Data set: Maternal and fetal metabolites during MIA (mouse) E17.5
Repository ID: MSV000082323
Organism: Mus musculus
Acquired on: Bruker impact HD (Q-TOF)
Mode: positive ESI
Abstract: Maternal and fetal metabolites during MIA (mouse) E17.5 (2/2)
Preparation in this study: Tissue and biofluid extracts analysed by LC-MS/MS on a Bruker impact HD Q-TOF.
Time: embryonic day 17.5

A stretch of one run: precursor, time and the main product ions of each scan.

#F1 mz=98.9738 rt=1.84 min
97.9884 (2)
98.9302 (2)
98.9735 (100)

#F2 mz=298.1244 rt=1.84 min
80.9866 (16)
98.9764 (10)
117.0518 (9)
132.0749 (9)
133.0836 (8)
136.0628 (10)
136.9262 (14)
141.0669 (13)
142.9669 (12)
165.0143 (10)
166.0718 (100)
167.0836 (11)
182.9787 (8)
197.0799 (11)
200.0402 (13)
203.9621 (12)
228.9523 (10)
230.0260 (10)
234.1057 (16)
236.9893 (13)
257.9699 (9)
262.1068 (10)
276.9552 (13)
280.1138 (58)
281.1206 (19)
282.1526 (11)
296.0903 (14)
298.1223 (19)

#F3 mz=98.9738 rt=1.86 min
97.9687 (2)
98.0561 (3)
98.9739 (100)

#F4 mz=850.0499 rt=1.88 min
149.9471 (6)
227.9321 (4)
230.0732 (7)
256.9553 (5)
314.1090 (4)
411.9385 (5)
500.1414 (5)
543.9515 (6)
544.9590 (5)
580.8275 (6)
600.8105 (7)
631.7328 (4)
651.4387 (6)
652.3675 (5)
671.8888 (6)
675.9813 (9)
723.0998 (5)
762.5015 (5)
781.8767 (5)
796.1440 (4)
807.9002 (7)
807.9963 (100)
808.3016 (5)
809.0002 (15)
809.2811 (6)
810.0016 (5)
820.2403 (5)
850.0521 (25)

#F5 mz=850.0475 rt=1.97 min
96.9895 (5)
125.9876 (5)
228.9074 (5)
255.9585 (9)
299.9314 (7)
337.9387 (5)
376.0660 (6)
403.4816 (7)
451.9656 (5)
513.5341 (6)
522.0477 (7)
538.8350 (6)
547.7632 (5)
563.9639 (11)
608.1359 (7)
608.3555 (5)
615.5373 (6)
630.7652 (5)
643.4727 (9)
671.8925 (7)
675.9811 (14)
729.3291 (7)
758.8387 (6)
806.8823 (6)
807.9971 (100)
809.0048 (22)
846.3247 (5)
850.0453 (34)

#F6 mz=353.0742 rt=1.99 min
97.0277 (100)
98.9831 (25)
104.9909 (12)
111.0699 (11)
112.0540 (12)
113.0309 (9)
142.9572 (9)
148.0403 (8)
173.9548 (8)
183.1101 (8)
203.1438 (8)
209.0483 (8)
227.0657 (32)
228.0729 (9)
234.9852 (16)
241.0443 (11)
255.9321 (10)
256.9590 (10)
290.9568 (8)
291.8357 (8)
295.1871 (9)
309.0830 (9)
317.1642 (11)
328.1679 (10)
329.0462 (9)
331.1928 (9)
336.2117 (12)
342.6691 (9)

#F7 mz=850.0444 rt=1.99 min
217.9663 (7)
227.9315 (5)
257.9414 (5)
319.9417 (5)
383.9417 (6)
409.9542 (6)
449.9667 (6)
451.9591 (15)
469.9558 (5)
484.8551 (5)
543.9570 (9)
560.8200 (7)
583.9803 (6)
632.3981 (6)
634.4228 (11)
661.8954 (6)
673.9992 (6)
675.9728 (21)
677.3445 (5)
695.9828 (6)
710.1401 (7)
718.4824 (8)
733.7365 (6)
783.6240 (7)
786.8188 (5)
808.0002 (100)
809.0060 (20)
850.0468 (33)

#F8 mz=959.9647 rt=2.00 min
136.0581 (8)
166.0713 (8)
350.9247 (10)
351.8592 (6)
361.9075 (5)
378.1187 (5)
428.6758 (6)
580.3859 (7)
622.8378 (6)
630.9182 (7)
632.2170 (5)
636.7876 (10)
647.9558 (6)
738.3104 (6)
741.8840 (7)
747.4174 (5)
747.8589 (11)
755.7374 (8)
759.7488 (5)
759.9391 (5)
761.6011 (7)
786.6796 (5)
865.9802 (5)
873.8010 (12)
957.5948 (8)
957.8960 (6)
957.9948 (29)
959.9689 (100)

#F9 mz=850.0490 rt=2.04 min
208.0680 (5)
247.9259 (6)
330.9091 (6)
359.8937 (4)
391.0448 (7)
410.0040 (6)
411.9478 (5)
547.3740 (5)
555.4739 (7)
583.9671 (9)
600.3407 (4)
627.9720 (7)
635.9662 (7)
661.5159 (6)
675.3738 (5)
675.8952 (5)
675.9783 (8)
676.9767 (7)
677.0132 (7)
694.4550 (7)
699.0061 (5)
722.7394 (5)
791.0018 (5)
807.7881 (5)
807.9293 (12)
808.0012 (100)
809.0099 (26)
850.0576 (64)

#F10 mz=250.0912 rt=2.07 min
95.0831 (4)
98.9737 (6)
101.9816 (4)
104.9990 (5)
131.0021 (4)
132.9573 (4)
136.0605 (100)
137.0646 (6)
138.0637 (4)
141.0987 (4)
148.9320 (4)
149.0100 (3)
161.0138 (6)
169.1032 (6)
170.9881 (4)
185.9580 (3)
189.0065 (21)
203.9906 (4)
207.0134 (14)
207.1206 (5)
210.9326 (5)
214.1290 (5)
223.0137 (4)
224.7774 (4)
224.9895 (5)
231.0206 (4)
233.9540 (6)
250.0927 (90)

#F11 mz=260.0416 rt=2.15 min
86.0947 (6)
98.9744 (100)
111.9843 (9)
113.9668 (10)
128.0365 (9)
130.1001 (7)
143.0034 (6)
145.0061 (8)
158.0113 (14)
158.9962 (84)
160.0038 (9)
169.0414 (6)
170.9745 (10)
174.9541 (12)
174.9848 (8)
176.0610 (11)
177.0085 (42)
187.0224 (9)
191.2233 (14)
195.0144 (23)
197.0191 (7)
201.0167 (14)
209.0544 (10)
218.0319 (17)
219.0182 (7)
222.9796 (7)
237.0483 (15)
237.9487 (7)

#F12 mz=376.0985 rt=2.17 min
87.0551 (14)
87.1015 (21)
119.0081 (12)
119.0378 (17)
129.1030 (15)
132.1058 (18)
136.0595 (100)
191.0908 (16)
218.8818 (11)
225.0174 (11)
227.1190 (14)
242.8998 (8)
244.0497 (42)
246.0224 (11)
258.1029 (9)
263.1322 (9)
267.2687 (9)
274.0635 (8)
277.2319 (17)
291.0912 (11)
304.9653 (13)
308.0670 (13)
318.0989 (9)
352.0739 (12)
357.1707 (11)
358.0349 (12)
373.9907 (9)
376.1012 (74)

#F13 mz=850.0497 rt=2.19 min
135.0028 (4)
192.0767 (5)
238.9556 (5)
247.0470 (6)
247.9348 (5)
319.9359 (10)
450.8207 (4)
461.0243 (7)
475.4168 (5)
529.8662 (4)
543.9574 (9)
563.9783 (6)
583.9630 (5)
612.6790 (4)
633.8503 (6)
634.0234 (5)
641.9763 (7)
670.9789 (6)
675.9833 (22)
677.9718 (5)
706.5165 (5)
730.7241 (6)
807.9518 (15)
808.0039 (100)
808.9667 (8)
810.0096 (6)
811.0197 (5)
850.0601 (18)

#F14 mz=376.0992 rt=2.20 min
97.0264 (7)
118.0838 (5)
135.0622 (5)
136.0599 (100)
137.0665 (13)
152.0723 (5)
164.9941 (6)
174.8776 (6)
175.9440 (5)
178.1325 (6)
184.9443 (8)
185.0926 (4)
214.9999 (4)
227.0708 (7)
238.0576 (9)
243.0088 (4)
244.0492 (28)
246.9799 (7)
249.0460 (6)
262.8506 (10)
266.0067 (10)
273.9521 (9)
275.0854 (5)
300.1742 (8)
314.8585 (6)
323.1416 (7)
334.8912 (5)
376.1014 (36)

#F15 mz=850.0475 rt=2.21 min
161.0308 (5)
245.9320 (5)
318.8547 (4)
325.1109 (4)
348.9141 (4)
382.1040 (5)
384.8343 (4)
389.9852 (4)
391.8852 (6)
394.1370 (5)
460.0290 (8)
494.0898 (6)
514.9416 (6)
537.1284 (5)
543.9487 (11)
561.9782 (4)
581.0330 (4)
583.9666 (4)
607.5132 (5)
655.9752 (4)
690.8318 (4)
695.9888 (4)
696.0600 (6)
748.6520 (9)
751.9955 (6)
808.0079 (100)
809.0103 (11)
850.0408 (38)

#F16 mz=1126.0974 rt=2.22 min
130.0660 (3)
144.0775 (5)
146.0623 (3)
169.9868 (3)
188.0695 (79)
188.1066 (3)
189.0708 (9)
205.0272 (3)
205.0954 (100)
206.1027 (12)
212.0957 (3)
233.0354 (4)
292.1024 (3)
417.3866 (4)
590.5048 (3)
741.4342 (4)
789.9901 (6)
819.9658 (4)
825.7070 (3)
922.0242 (26)
944.0023 (4)

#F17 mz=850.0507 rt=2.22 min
135.0021 (8)
227.9219 (6)
274.0555 (6)
319.9371 (6)
339.9313 (6)
359.9403 (12)
410.4018 (7)
431.9442 (8)
499.9217 (9)
543.9651 (5)
563.9904 (8)
583.9787 (6)
627.8954 (5)
646.9255 (7)
670.6157 (8)
675.9766 (10)
688.0368 (8)
692.9677 (5)
693.8800 (6)
711.6360 (9)
759.1005 (6)
761.4523 (6)
767.4421 (6)
807.5310 (6)
808.0018 (100)
808.9980 (17)
810.0072 (7)
850.0546 (35)

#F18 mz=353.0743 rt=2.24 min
85.0254 (19)
97.0266 (80)
98.9808 (12)
102.9713 (15)
112.0481 (19)
113.0344 (21)
115.0378 (13)
140.0845 (12)
148.0367 (28)
149.0409 (14)
181.0186 (19)
205.0949 (11)
211.1055 (17)
223.0410 (12)
227.0610 (100)
235.1508 (11)
241.0419 (38)
261.9858 (12)
266.8311 (12)
270.0942 (16)
278.0139 (12)
288.8196 (14)
295.0806 (16)
323.9227 (11)
331.2180 (14)
335.0339 (15)
343.1975 (12)
353.0782 (16)

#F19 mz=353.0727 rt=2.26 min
97.0259 (100)
97.9960 (9)
98.0300 (7)
98.9794 (9)
106.0450 (7)
115.0416 (15)
129.0610 (7)
140.9940 (7)
147.0801 (14)
148.0390 (20)
149.0419 (8)
174.9756 (9)
186.9999 (9)
189.0764 (8)
212.9667 (7)
223.0271 (7)
227.0610 (43)
228.0719 (20)
231.8649 (9)
241.0472 (43)
273.1213 (8)
313.0256 (7)
321.1778 (8)
335.1910 (9)
344.0956 (8)
349.4061 (9)
351.1320 (8)
353.0715 (22)

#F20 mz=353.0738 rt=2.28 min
97.0269 (100)
98.0319 (6)
98.9850 (8)
113.0311 (24)
115.0365 (16)
126.0506 (5)
136.0498 (7)
147.0767 (15)
148.0381 (8)
190.9436 (7)
191.0485 (8)
205.0979 (13)
209.0507 (15)
210.0606 (7)
213.0166 (6)
215.9717 (8)
218.9516 (6)
227.0641 (55)
234.9860 (10)
241.0438 (58)
242.0524 (6)
267.1678 (8)
283.0619 (8)
300.2016 (6)
309.0146 (6)
309.1095 (6)
320.1238 (7)
335.1063 (8)

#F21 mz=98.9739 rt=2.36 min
80.9755 (2)
98.9738 (100)

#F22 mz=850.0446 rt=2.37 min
130.0611 (8)
173.1262 (7)
244.0784 (7)
245.9354 (9)
246.9180 (12)
276.9900 (9)
292.9582 (7)
320.0124 (7)
339.9724 (12)
403.0568 (8)
431.0078 (7)
431.9460 (10)
443.2241 (8)
447.4356 (8)
477.1581 (8)
611.4644 (10)
625.4483 (9)
653.8674 (7)
655.9858 (12)
675.9755 (19)
704.5267 (7)
735.9280 (8)
801.3234 (10)
808.0001 (100)
808.9987 (19)
809.9988 (11)
812.0784 (8)
850.0446 (51)

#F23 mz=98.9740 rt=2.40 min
98.9740 (100)
99.0090 (1)
99.0414 (3)
99.0833 (3)

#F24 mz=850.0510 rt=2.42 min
236.9578 (5)
237.9856 (5)
253.0082 (5)
309.9446 (8)
315.9320 (7)
319.9261 (5)
483.9424 (5)
484.9610 (9)
499.2534 (5)
521.9804 (8)
531.4951 (6)
543.9495 (6)
551.0229 (5)
561.9592 (7)
563.9534 (6)
588.5287 (9)
589.4525 (5)
649.8958 (7)
675.9860 (10)
701.9581 (6)
723.5577 (5)
724.3695 (9)
727.0059 (5)
741.1063 (5)
756.9003 (7)
808.0007 (100)
809.0151 (16)
850.0469 (39)

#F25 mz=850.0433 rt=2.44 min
167.9323 (5)
182.9925 (4)
226.9996 (4)
237.9386 (4)
246.9161 (4)
279.9499 (5)
320.9153 (4)
331.0257 (4)
339.9382 (7)
368.9748 (4)
409.0353 (6)
468.8799 (4)
494.8762 (6)
543.9655 (10)
548.7843 (4)
564.9593 (4)
578.5770 (4)
675.9709 (4)
695.9969 (7)
718.4864 (5)
807.0239 (6)
807.8668 (7)
807.9969 (100)
808.9198 (7)
808.9824 (5)
809.0336 (13)
809.9912 (5)
850.0452 (37)

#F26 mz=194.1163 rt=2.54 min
89.0594 (6)
98.9752 (27)
102.9490 (5)
124.9750 (7)
129.9522 (7)
133.0830 (10)
133.9782 (11)
135.0381 (17)
136.0844 (6)
140.0282 (7)
142.9512 (7)
148.9717 (8)
150.9716 (20)
151.0945 (7)
151.9699 (7)
152.9457 (7)
153.9799 (19)
156.9534 (7)
158.9906 (12)
165.0104 (8)
169.0507 (9)
170.9209 (5)
174.9694 (15)
176.0149 (4)
176.9330 (9)
177.0061 (28)
194.1134 (100)

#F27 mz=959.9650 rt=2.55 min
104.1064 (9)
227.0448 (7)
232.1526 (10)
255.0842 (8)
256.9604 (11)
428.0096 (9)
436.0008 (7)
453.9448 (6)
455.0769 (7)
492.9315 (5)
536.9590 (10)
643.4874 (7)
655.1138 (6)
658.0699 (9)
666.4129 (7)
716.3805 (9)
716.5348 (9)
735.6067 (11)
744.7325 (6)
761.7336 (7)
803.0436 (6)
827.9324 (6)
841.9191 (7)
883.6664 (7)
913.1837 (9)
921.9993 (12)
957.9828 (35)
959.9759 (100)

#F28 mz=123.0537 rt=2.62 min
80.0467 (6)
96.0437 (4)
119.0168 (4)
123.0548 (100)

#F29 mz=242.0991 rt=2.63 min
98.9757 (26)
116.9809 (23)
140.0017 (17)
140.9660 (8)
146.9964 (5)
155.9749 (14)
171.9763 (12)
171.9995 (10)
173.9863 (26)
177.0114 (5)
182.9610 (12)
188.9260 (13)
192.9776 (7)
194.9576 (15)
195.0193 (8)
195.0777 (8)
196.9962 (18)
198.9827 (6)
199.9891 (11)
200.9302 (10)
218.0275 (11)
219.0325 (9)
220.0468 (9)
224.9560 (8)
224.9875 (9)
242.0988 (100)

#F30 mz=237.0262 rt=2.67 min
88.9524 (7)
98.9720 (41)
109.1004 (8)
116.9729 (8)
116.9845 (8)
117.9627 (7)
134.9958 (10)
136.0626 (7)
136.9317 (6)
155.9739 (13)
158.9943 (62)
159.9956 (6)
166.0870 (27)
175.9661 (10)
177.0062 (100)
177.9586 (9)
178.0063 (7)
180.9204 (7)
193.9831 (8)
195.0131 (58)
196.9476 (10)
197.0014 (10)
198.1027 (8)
206.1050 (7)
213.0276 (11)
214.9275 (7)
214.9665 (9)
218.9386 (9)

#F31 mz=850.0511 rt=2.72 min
204.8729 (7)
230.1155 (4)
231.9515 (4)
245.9397 (4)
257.9820 (5)
416.9868 (4)
423.0283 (4)
424.3922 (4)
468.1232 (5)
496.9932 (5)
497.3971 (6)
516.9931 (6)
556.9903 (7)
597.9676 (5)
621.9130 (5)
677.9776 (4)
695.9892 (6)
702.0110 (7)
719.9788 (6)
740.3646 (6)
758.0977 (5)
765.0159 (5)
765.0776 (5)
769.7728 (5)
793.2249 (5)
807.9979 (100)
808.9982 (13)
850.0526 (37)

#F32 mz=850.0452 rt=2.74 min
206.9329 (9)
233.0549 (7)
244.0747 (6)
253.9865 (8)
258.9555 (5)
317.9338 (9)
319.9322 (6)
329.0939 (8)
374.0574 (8)
471.9669 (7)
492.3184 (7)
543.9653 (6)
563.9679 (10)
577.9855 (6)
596.5689 (7)
601.0012 (10)
641.8986 (7)
669.9138 (8)
671.3555 (6)
675.9714 (8)
693.9976 (6)
739.0539 (12)
765.0304 (7)
808.0078 (100)
809.0118 (26)
817.9609 (9)
831.1453 (6)
850.0372 (53)

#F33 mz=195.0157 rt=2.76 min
98.9727 (7)
107.0682 (9)
109.9875 (9)
114.9428 (12)
116.9837 (17)
129.9933 (16)
130.9633 (10)
132.9595 (32)
134.0874 (10)
134.9187 (9)
135.0393 (8)
140.9554 (8)
142.9516 (11)
147.0080 (11)
150.0527 (21)
152.9286 (9)
153.9775 (28)
155.9731 (100)
158.9964 (32)
159.0656 (8)
163.0715 (8)
166.0414 (9)
171.9899 (13)
173.0330 (12)
173.9830 (31)
177.0075 (28)
177.0434 (12)
178.9805 (10)

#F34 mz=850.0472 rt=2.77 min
173.9886 (4)
187.9436 (6)
190.9521 (5)
227.0758 (8)
321.9385 (6)
343.9301 (6)
357.9523 (4)
400.9906 (7)
409.9404 (4)
467.1837 (4)
469.4464 (6)
471.9641 (7)
502.2627 (6)
538.4284 (7)
555.1225 (7)
563.9610 (7)
567.2843 (5)
570.4971 (5)
592.1110 (7)
646.1826 (7)
675.9826 (8)
678.0399 (9)
683.6401 (5)
776.7617 (4)
807.8839 (5)
808.0001 (100)
808.9989 (18)
809.9974 (5)

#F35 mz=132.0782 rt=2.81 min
84.9569 (16)
86.0951 (26)
90.9019 (3)
104.0086 (6)
128.0010 (7)
132.0796 (100)

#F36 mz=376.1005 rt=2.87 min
97.0243 (8)
110.0715 (3)
119.0294 (7)
136.0604 (100)
137.0638 (7)
152.0554 (6)
169.0571 (3)
174.8648 (4)
195.0179 (3)
312.8784 (3)
332.2157 (4)
359.1955 (3)
363.1577 (3)
368.1971 (3)
372.7599 (3)
376.1002 (65)

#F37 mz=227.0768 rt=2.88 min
84.9608 (7)
96.0039 (6)
98.9721 (31)
112.0467 (9)
125.9850 (7)
139.9982 (31)
140.9686 (6)
142.9789 (6)
143.9608 (7)
153.0011 (7)
157.9901 (13)
158.0129 (12)
159.0103 (7)
160.9712 (8)
162.9869 (7)
164.0015 (12)
166.0642 (6)
171.0508 (15)
181.0040 (12)
181.0284 (6)
184.9008 (9)
184.9791 (8)
186.0009 (7)
190.0540 (7)
204.0145 (15)
204.1527 (9)
206.0743 (11)
227.0773 (100)

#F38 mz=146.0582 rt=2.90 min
84.9598 (12)
98.9736 (34)
99.9809 (8)
117.0567 (9)
118.0627 (73)
119.0656 (8)
128.9812 (10)
128.9988 (11)
130.0819 (8)
132.9992 (15)
134.9540 (5)
134.9941 (10)
141.0117 (8)
146.0585 (100)

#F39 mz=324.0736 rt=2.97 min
86.0926 (22)
130.0558 (12)
136.0609 (45)
141.8503 (13)
144.0076 (21)
147.0892 (13)
156.0729 (19)
157.9891 (31)
158.0281 (14)
161.0192 (18)
172.0066 (33)
186.0667 (15)
187.0739 (14)
201.0956 (13)
203.9945 (12)
204.0282 (29)
221.0087 (13)
232.0243 (33)
234.0334 (17)
235.0331 (16)
258.0402 (13)
260.0291 (20)
277.1631 (12)
281.0484 (15)
302.1628 (14)
305.1658 (14)
306.0598 (100)
307.0671 (28)

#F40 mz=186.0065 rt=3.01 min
98.9743 (100)
99.9772 (6)
101.0181 (11)
112.0042 (13)
116.9844 (13)
123.0033 (7)
125.9854 (15)
127.9558 (10)
129.9715 (5)
140.0018 (62)
143.9924 (10)
144.0224 (7)
144.9804 (28)
145.0068 (54)
146.0136 (20)
146.0592 (10)
146.9985 (13)
157.9946 (9)
158.0123 (14)
162.0088 (10)
162.9005 (12)
163.0164 (40)
164.0302 (17)
165.0004 (11)
165.9778 (5)
167.1417 (9)
181.0055 (16)
181.0234 (12)

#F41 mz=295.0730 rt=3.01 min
97.0261 (33)
112.0486 (50)
129.0494 (6)
129.1005 (17)
132.9541 (9)
135.0271 (16)
136.0612 (9)
150.9658 (6)
152.0548 (100)
152.1026 (8)
168.1155 (8)
173.0894 (7)
174.9694 (11)
185.9928 (6)
192.9742 (7)
205.0124 (7)
205.0325 (7)
205.1356 (10)
206.1421 (6)
211.0045 (7)
227.1403 (7)
230.1333 (7)
237.1187 (6)
241.1421 (8)
245.1378 (6)
271.1249 (8)
274.0522 (6)
286.0957 (10)

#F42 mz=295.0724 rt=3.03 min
84.0794 (8)
97.0267 (32)
110.0699 (9)
112.0480 (67)
112.0900 (9)
113.0542 (17)
132.0841 (7)
135.0309 (12)
152.0110 (11)
152.0549 (100)
152.9701 (6)
153.0430 (15)
162.0638 (6)
166.0877 (8)
170.9952 (6)
173.9734 (5)
174.9678 (9)
175.0233 (5)
176.9691 (5)
186.9688 (5)
191.0830 (6)
209.1131 (5)
220.0612 (5)
230.0429 (5)
231.1177 (6)
254.1587 (6)
277.1238 (5)
286.8949 (6)

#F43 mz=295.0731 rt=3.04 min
97.0275 (25)
98.0307 (4)
112.0482 (77)
113.0528 (5)
113.0706 (4)
135.0301 (17)
152.0212 (5)
152.0550 (100)
152.1510 (4)
174.9669 (4)
181.0503 (4)
192.9841 (8)
216.1376 (4)
235.0607 (4)
240.0333 (3)
273.9562 (3)
277.1082 (5)
285.1553 (3)
286.0971 (3)
288.1306 (3)
288.1901 (3)
291.1239 (4)
293.1141 (5)
293.1833 (3)

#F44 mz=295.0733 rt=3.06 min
97.0264 (22)
112.0491 (75)
135.0288 (12)
152.0557 (100)
153.0566 (6)

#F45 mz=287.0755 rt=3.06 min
86.0966 (4)
97.0283 (14)
112.0492 (100)
136.0307 (4)
136.0602 (80)
137.0620 (5)
173.0881 (4)
189.1198 (5)
200.1420 (4)
213.1169 (3)
269.1301 (3)
285.1467 (4)
285.1756 (6)
287.0757 (4)

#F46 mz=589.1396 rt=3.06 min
97.0269 (28)
112.0490 (100)
113.0508 (4)
135.0306 (4)
152.0551 (37)
154.0626 (6)
189.0919 (4)
226.0797 (5)
244.0921 (23)
262.1104 (3)
309.0357 (5)
327.0437 (8)
328.0509 (5)
376.3950 (3)
420.0833 (5)
438.0885 (69)
439.0894 (11)
443.0303 (3)
467.1904 (4)
478.1017 (4)
490.5997 (4)
514.9691 (3)
549.8962 (3)
581.2352 (3)
587.2662 (3)
589.1400 (77)

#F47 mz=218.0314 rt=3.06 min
85.0269 (7)
98.9754 (100)
110.0686 (15)
112.0481 (9)
116.9853 (35)
132.9654 (13)
134.9957 (9)
136.9311 (8)
140.0050 (10)
154.9453 (11)
155.9751 (13)
156.9559 (9)
158.9959 (45)
164.0418 (9)
165.0957 (9)
170.1026 (22)
174.9874 (9)
175.9833 (20)
177.0051 (80)
185.0232 (10)
188.9636 (7)
191.0358 (12)
191.9977 (14)
195.0115 (10)
201.9179 (11)
213.1336 (11)

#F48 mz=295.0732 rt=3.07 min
97.0269 (29)
112.0490 (76)
113.0519 (4)
135.0291 (6)
152.0551 (100)
153.0591 (8)

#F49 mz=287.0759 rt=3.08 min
84.0779 (3)
97.0274 (8)
112.0485 (100)
113.0528 (10)
119.0351 (7)
129.1010 (5)
136.0605 (75)
137.0621 (10)
173.0925 (3)

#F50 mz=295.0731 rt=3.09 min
97.0270 (28)
98.0254 (4)
112.0489 (61)
113.0517 (5)
135.0296 (10)
152.0557 (100)
153.0562 (12)
161.0729 (4)
226.0837 (4)

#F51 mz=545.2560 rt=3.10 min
84.0417 (6)
112.0462 (6)
169.0988 (7)
170.1140 (6)
173.0913 (7)
177.0859 (11)
193.0571 (8)
199.1043 (6)
201.0843 (22)
209.0642 (6)
214.1234 (8)
235.0765 (5)
274.1371 (100)
287.1335 (7)
362.0080 (8)
367.1772 (6)
385.2142 (7)
452.2147 (6)
478.0677 (7)
486.0725 (7)
498.4719 (7)
505.7993 (6)
507.9978 (7)
528.9984 (8)
542.2424 (9)
542.7939 (7)
543.7435 (8)
545.2573 (89)
